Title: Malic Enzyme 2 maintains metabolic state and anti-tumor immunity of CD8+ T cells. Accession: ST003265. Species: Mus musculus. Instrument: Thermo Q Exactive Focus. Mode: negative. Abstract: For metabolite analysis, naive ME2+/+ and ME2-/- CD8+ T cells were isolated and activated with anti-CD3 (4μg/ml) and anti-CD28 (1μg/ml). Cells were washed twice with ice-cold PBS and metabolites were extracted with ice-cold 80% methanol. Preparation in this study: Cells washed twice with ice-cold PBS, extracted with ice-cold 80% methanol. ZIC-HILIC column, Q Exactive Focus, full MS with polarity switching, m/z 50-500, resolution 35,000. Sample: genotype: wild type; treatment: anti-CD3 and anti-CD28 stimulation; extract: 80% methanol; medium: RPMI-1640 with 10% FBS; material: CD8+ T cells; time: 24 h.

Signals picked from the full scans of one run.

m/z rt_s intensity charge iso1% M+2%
286.025 598 4.3e5 - - -
128.039 598 4.2e5 - - -
129.032 598 1.9e5 - - -
128.056 598 1.8e5 - - -
302.001 598 1.8e5 - - -
364.038 598 1.3e5 - - -
116.935 599 1.4e6 - - -
275.032 599 1.3e6 1 11 4
196.023 599 7.6e5 1 9 -
430.085 599 6.6e5 1 16 -
73.030 599 6.0e5 - - -
426.057 599 3.7e5 - - -
227.961 599 2.9e5 - - -
337.019 599 2.3e5 - - -
488.044 599 1.8e5 - - -
118.993 599 1.6e5 - - -
234.995 599 1.4e5 - - -
210.039 600 2.2e6 1 7 -
185.994 600 1.1e6 1 8 36
281.249 600 6.7e5 - - -
301.042 600 6.2e5 1 13 -
232.021 600 4.4e5 1 10 -
112.923 600 3.4e5 - - -
452.067 600 3.1e5 - - -
295.034 600 3.0e5 1 20 -
581.110 600 2.9e5 - - -
126.905 600 2.3e5 - - -
257.078 600 1.7e5 - - -
577.082 600 1.5e5 - - -
246.006 600 1.5e5 - - -
359.001 600 1.4e5 - - -
150.017 600 7.8e5 - - -
308.099 600 4.4e5 - - -
226.004 600 2.9e5 - - -
325.185 600 1.9e5 - - -
179.038 600 1.9e5 - - -
272.009 600 1.4e5 - - -
270.042 600 1.4e5 - - -
323.024 601 3.8e5 - - -
303.094 601 1.4e5 - - -
